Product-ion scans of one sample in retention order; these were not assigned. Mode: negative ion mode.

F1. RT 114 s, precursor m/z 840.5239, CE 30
      m/z Abundance
 766.5364      1000
 779.5773        34
 780.5872       188
 790.5456        68

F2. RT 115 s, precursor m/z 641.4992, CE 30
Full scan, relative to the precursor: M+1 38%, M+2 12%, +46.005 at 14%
      m/z Abundance
 124.0182      1000

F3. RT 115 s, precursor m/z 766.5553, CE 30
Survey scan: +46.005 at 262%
      m/z Abundance
 275.2076        78
 303.2182       272
 303.2355       462
 377.2377        91
 480.3540       205
 546.4914       255
 564.4889       185
 692.4590       123
 692.4848       123
 726.5411      1000
 726.5617       252
 728.5407       126
 728.5691        84
 748.4658       213

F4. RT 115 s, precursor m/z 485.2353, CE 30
      m/z Abundance
  61.9893        34
  71.0107        36
  89.0261       161
  97.0306       189
 123.0493       142
 135.0320       471
 137.0594      1000
 139.0815        50
 161.0940       190
 175.1130       113
 249.1867        67

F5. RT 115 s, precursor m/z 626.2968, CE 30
      m/z Abundance
  84.0092       166
 542.3205      1000

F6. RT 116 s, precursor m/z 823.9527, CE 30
      m/z Abundance
 301.2122        31
 750.5466      1000

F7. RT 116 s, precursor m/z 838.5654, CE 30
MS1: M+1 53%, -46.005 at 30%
      m/z Abundance
 750.5407       280
 764.5231      1000
 764.5607        91
 778.5717       100
 824.5638        42
 838.5721       200

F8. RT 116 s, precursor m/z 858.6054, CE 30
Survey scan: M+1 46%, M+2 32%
      m/z Abundance
 255.2370        40
 327.2332       185
 737.5388        59
 738.5444        46
 739.5128        58
 784.5732      1000
 858.6096       290

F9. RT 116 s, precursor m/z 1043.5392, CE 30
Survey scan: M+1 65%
      m/z Abundance
 655.3487        16
 681.3703        30
 792.5283       101
 792.5839        42
 958.5718        13
 983.5538        33
1043.5386      1000

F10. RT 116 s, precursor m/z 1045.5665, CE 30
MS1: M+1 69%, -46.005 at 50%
      m/z Abundance
  87.0087       303
1043.5458      1000

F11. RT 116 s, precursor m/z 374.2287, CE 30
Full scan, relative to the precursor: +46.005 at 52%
      m/z Abundance
  59.0132       298
 374.2342      1000

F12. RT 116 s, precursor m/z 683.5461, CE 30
      m/z Abundance
  59.0156      1000
  61.9849       615
 113.0198       830
 303.2215       453
 377.2522       506
 480.4248       571

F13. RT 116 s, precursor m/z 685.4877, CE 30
      m/z Abundance
 480.4140        25
 578.2313        27
 578.2592       117
 685.4871      1000

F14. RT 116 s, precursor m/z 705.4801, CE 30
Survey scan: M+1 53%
      m/z Abundance
 301.2219       109
 557.2325        16
 685.4827        52
 705.4874      1000

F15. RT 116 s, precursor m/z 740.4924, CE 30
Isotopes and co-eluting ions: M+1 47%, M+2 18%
      m/z Abundance
 277.2098       205
 277.2250       103
 303.2386       322
 328.2437       335
 377.2460       838
 395.2561       245
 419.2501       505
 437.2662       386
 537.4789      1000
 666.4702       239
 680.4622       803

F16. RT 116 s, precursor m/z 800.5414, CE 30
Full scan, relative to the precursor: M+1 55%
      m/z Abundance
 301.2109        48
 712.5297       123
 726.5369       344
 726.5721        57
 750.5430      1000
 800.5431        88

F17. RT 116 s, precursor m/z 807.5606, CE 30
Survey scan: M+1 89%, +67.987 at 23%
      m/z Abundance
 303.2288       147
 417.2237        57
 722.4949       151
 733.5580       684
 750.5193       308
 750.5459      1000
 755.5331       154
 755.5673       154
 755.5883       347

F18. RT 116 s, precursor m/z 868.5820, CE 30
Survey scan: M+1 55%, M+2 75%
      m/z Abundance
 679.4720        31
 705.4781        80
 706.4898       104
 747.4960        51
 749.5441        43
 764.5568       162
 794.5640      1000
 806.5696        38

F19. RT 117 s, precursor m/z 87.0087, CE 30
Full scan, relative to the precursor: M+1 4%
      m/z Abundance
  41.0045      1000

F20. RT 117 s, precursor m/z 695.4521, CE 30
      m/z Abundance
  87.0060       461
 255.2385       527
 303.2364       861
 391.2353       652
 409.2594      1000
 437.1131       345

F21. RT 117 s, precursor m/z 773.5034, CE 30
      m/z Abundance
 712.5315        92
 713.5403      1000
 773.5142       160

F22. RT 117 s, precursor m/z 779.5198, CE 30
      m/z Abundance
  61.9872       147
 301.2267       325
 302.2182        81
 330.2505        85
 331.2613       681
 332.2708       512
 705.5524       373
 713.5432      1000

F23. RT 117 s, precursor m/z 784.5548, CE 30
      m/z Abundance
 218.1048       160
 255.2291       139
 275.2008        36
 283.2349       219
 283.2546       109
 327.2322      1000
 680.4901       113
 724.5303       642
 724.5715       117
 779.5240       242

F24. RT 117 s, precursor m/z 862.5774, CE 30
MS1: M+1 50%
      m/z Abundance
 681.4515        34
 681.4775       103
 740.4946        36
 743.5259        36
 750.5402      1000
 752.5626        48
 758.5530        48
 766.5461        48
 788.5082        61
 788.5840       184
 810.6135        37
 824.5811       101
 824.6132        38
 862.5792        77

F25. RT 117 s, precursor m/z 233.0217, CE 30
      m/z Abundance
  59.0151       139
  61.9899      1000
  83.0135       827

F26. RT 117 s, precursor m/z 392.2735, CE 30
      m/z Abundance
  61.9937      1000
  83.0122       964
 177.0310       563
 330.2798       770

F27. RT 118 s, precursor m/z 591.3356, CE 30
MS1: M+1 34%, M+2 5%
      m/z Abundance
 393.2530        63
 514.2935        93
 531.2737        31
 532.2919        47
 564.3350      1000
 591.3344       476

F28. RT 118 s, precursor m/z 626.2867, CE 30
      m/z Abundance
 401.2409       104
 421.2566       107
 464.3190       140
 508.1915        59
 542.2953       121
 542.3254      1000
 560.3677        31
 626.2820       326

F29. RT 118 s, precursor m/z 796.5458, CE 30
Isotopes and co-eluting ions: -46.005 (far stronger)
      m/z Abundance
 301.2127        58
 305.2471        26
 315.1964        60
 331.2584        41
 332.2630        20
 466.3366        32
 711.4616        70
 722.4897        86
 722.5180       327
 736.4733        20
 738.4950        31
 744.5441        71
 779.5358        21
 796.5526      1000

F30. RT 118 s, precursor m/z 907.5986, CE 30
      m/z Abundance
 141.0190       234
 251.2018       287
 275.1997       150
 379.1206       432
 397.1362      1000
 633.3411       331
 649.3403       314
 651.3351       210
 651.3653       399
 653.2977       168
 655.3402       168
 673.3505       256
 675.3365       128
 825.5665       189

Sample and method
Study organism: Galaxea fascicularis, Clavularia inflata
Mass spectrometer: ABI Sciex 6600 TripleTOF
Study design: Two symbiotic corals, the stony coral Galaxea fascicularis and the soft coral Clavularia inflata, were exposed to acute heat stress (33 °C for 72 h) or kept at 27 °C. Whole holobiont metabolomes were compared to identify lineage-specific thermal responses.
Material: whole coral holobiont
Treatment: control (27 °C)
Time: 72 h
Method: HILIC, negative mode
Sample: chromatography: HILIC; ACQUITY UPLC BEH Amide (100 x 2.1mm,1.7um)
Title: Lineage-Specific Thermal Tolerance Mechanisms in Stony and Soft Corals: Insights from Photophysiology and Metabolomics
